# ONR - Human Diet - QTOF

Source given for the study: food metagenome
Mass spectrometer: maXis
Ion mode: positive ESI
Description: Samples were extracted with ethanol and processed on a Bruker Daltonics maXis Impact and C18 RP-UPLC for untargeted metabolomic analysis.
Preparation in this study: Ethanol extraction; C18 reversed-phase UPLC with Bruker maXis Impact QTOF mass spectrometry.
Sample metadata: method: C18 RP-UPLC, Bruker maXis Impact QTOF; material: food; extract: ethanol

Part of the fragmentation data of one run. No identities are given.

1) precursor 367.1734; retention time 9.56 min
184.8877 (999), 237.1086 (682), 365.1915 (595), 223.0954 (557), 285.0073 (480), 295.1547 (470), 177.0921 (415), 297.0108 (415)

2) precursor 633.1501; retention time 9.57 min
633.1501 (999), 357.0686 (100), 285.0121 (57), 355.0703 (56), 223.0655 (54), 356.0729 (50), 225.0585 (45), 299.0623 (43), 301.0591 (40), 373.0986 (39), 358.0663 (37), 361.0240 (32), 224.0627 (31), 283.0475 (30)

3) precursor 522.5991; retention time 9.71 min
522.5978 (999), 241.1034 (20)

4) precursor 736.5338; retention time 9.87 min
736.5332 (999), 733.5406 (6)

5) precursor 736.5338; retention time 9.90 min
736.5339 (999), 482.3100 (5)

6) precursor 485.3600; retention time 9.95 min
485.3610 (999), 483.3480 (170), 123.0393 (35), 179.1117 (24), 137.0569 (20)

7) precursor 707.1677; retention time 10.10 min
707.1691 (999), 593.4595 (207), 611.4722 (192), 691.4271 (113), 705.4847 (98), 357.0678 (94), 591.5080 (92), 313.2717 (88), 609.4998 (88), 203.0554 (81), 356.0620 (79), 571.4710 (77), 607.4736 (75), 279.2310 (74)

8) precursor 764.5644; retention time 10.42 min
764.5630 (999), 184.0752 (39), 197.0832 (14), 627.5313 (10), 181.0858 (8), 311.1441 (8), 603.5035 (8), 209.0801 (7), 329.1560 (7), 139.0757 (7), 237.1164 (7)

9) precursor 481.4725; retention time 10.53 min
226.2176 (999), 282.2806 (781), 243.2421 (241), 227.2204 (162), 283.2828 (159), 310.3095 (105), 299.3049 (102), 281.2946 (93), 225.2333 (76), 249.1113 (74), 255.1189 (67), 198.1829 (65), 177.0891 (58), 237.1081 (57)

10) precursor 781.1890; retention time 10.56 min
781.1859 (999), 356.0721 (166), 357.0670 (158), 359.0264 (136), 184.0738 (128), 355.0691 (118), 299.0591 (71), 371.1035 (65), 361.0295 (64), 224.0550 (57), 285.0072 (56), 301.0604 (55), 358.0792 (52), 341.0211 (45)

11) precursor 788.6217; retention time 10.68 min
608.5632 (999), 626.5755 (507), 609.5598 (444), 280.2633 (422), 184.0729 (398), 627.5757 (307), 262.2529 (301), 298.2781 (236), 786.6044 (205), 590.5580 (165), 123.0427 (149), 328.3250 (129), 591.5506 (126), 605.5536 (98)

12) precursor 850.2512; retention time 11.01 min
355.0710 (999), 299.0630 (352), 371.1019 (313), 356.0715 (303), 359.0300 (255), 223.0644 (243), 429.0888 (203), 357.0714 (190), 285.0120 (170), 341.0166 (133), 281.0514 (121), 372.0983 (114), 445.1217 (101), 149.0447 (94)

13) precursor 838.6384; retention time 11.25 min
838.6379 (999), 835.5657 (15)

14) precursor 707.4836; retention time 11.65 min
639.4943 (999), 640.4954 (424), 641.5049 (115), 705.5074 (103), 611.4655 (84), 123.0395 (66), 329.1542 (60), 307.1468 (48), 265.1051 (47), 705.3740 (47), 197.0778 (46), 237.1128 (45), 415.2227 (44), 209.0744 (43)

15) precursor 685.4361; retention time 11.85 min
685.4361 (999)

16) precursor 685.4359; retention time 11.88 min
685.4354 (999)

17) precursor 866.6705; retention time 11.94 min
866.6700 (999), 123.0431 (38)

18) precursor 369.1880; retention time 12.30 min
367.1781 (999), 123.0419 (978), 237.1106 (869), 309.1331 (863), 137.0561 (774), 183.0637 (761), 367.2096 (748), 179.0714 (693), 197.0757 (693), 195.0995 (653), 223.0937 (584), 162.9976 (571), 309.1722 (537), 179.1041 (523)

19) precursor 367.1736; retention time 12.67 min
223.0940 (999), 179.0671 (806), 193.0837 (806), 237.1099 (640), 137.0573 (560), 197.0793 (548), 365.1995 (536), 367.1707 (491), 251.0863 (471), 181.0841 (431), 221.1161 (431), 309.1380 (419), 307.1514 (391), 277.1360 (350)

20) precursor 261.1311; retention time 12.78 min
261.1314 (999), 161.0968 (54), 259.1125 (51), 147.0820 (48), 189.0919 (39)

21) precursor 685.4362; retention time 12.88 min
685.4357 (999), 237.1061 (145), 683.4329 (127), 123.0408 (111), 181.0804 (110), 329.1544 (88), 683.5132 (79), 223.0966 (75), 193.0838 (74), 327.1423 (72), 207.0998 (70), 309.1649 (65), 235.1353 (59), 683.3071 (57)

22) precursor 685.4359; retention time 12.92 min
685.4349 (999), 197.0778 (101), 223.0973 (98), 209.0798 (91), 683.6359 (84), 683.4339 (81), 683.3466 (71), 226.9541 (70), 683.5674 (63), 137.0583 (61), 147.0006 (59), 381.1881 (56), 207.0963 (55), 283.1163 (55)

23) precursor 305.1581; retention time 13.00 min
305.1573 (999), 303.1404 (117), 91.0542 (40)

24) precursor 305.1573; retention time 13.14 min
305.1584 (999), 167.9939 (168), 212.2390 (130), 303.1456 (130), 91.0536 (76), 184.8879 (51)

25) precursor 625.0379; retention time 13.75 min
622.0287 (999), 623.0316 (176), 540.0058 (119), 477.9892 (46), 558.0169 (36), 475.9933 (26), 393.9715 (26), 455.9879 (23)

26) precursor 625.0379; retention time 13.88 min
622.0291 (999), 623.0322 (173), 540.0068 (110), 477.9898 (43), 558.0173 (35), 393.9716 (25), 475.9943 (23), 455.9877 (22)

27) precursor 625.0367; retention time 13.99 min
622.0291 (999), 623.0317 (186), 540.0062 (109), 477.9893 (41), 558.0169 (35), 475.9937 (26), 393.9708 (25)
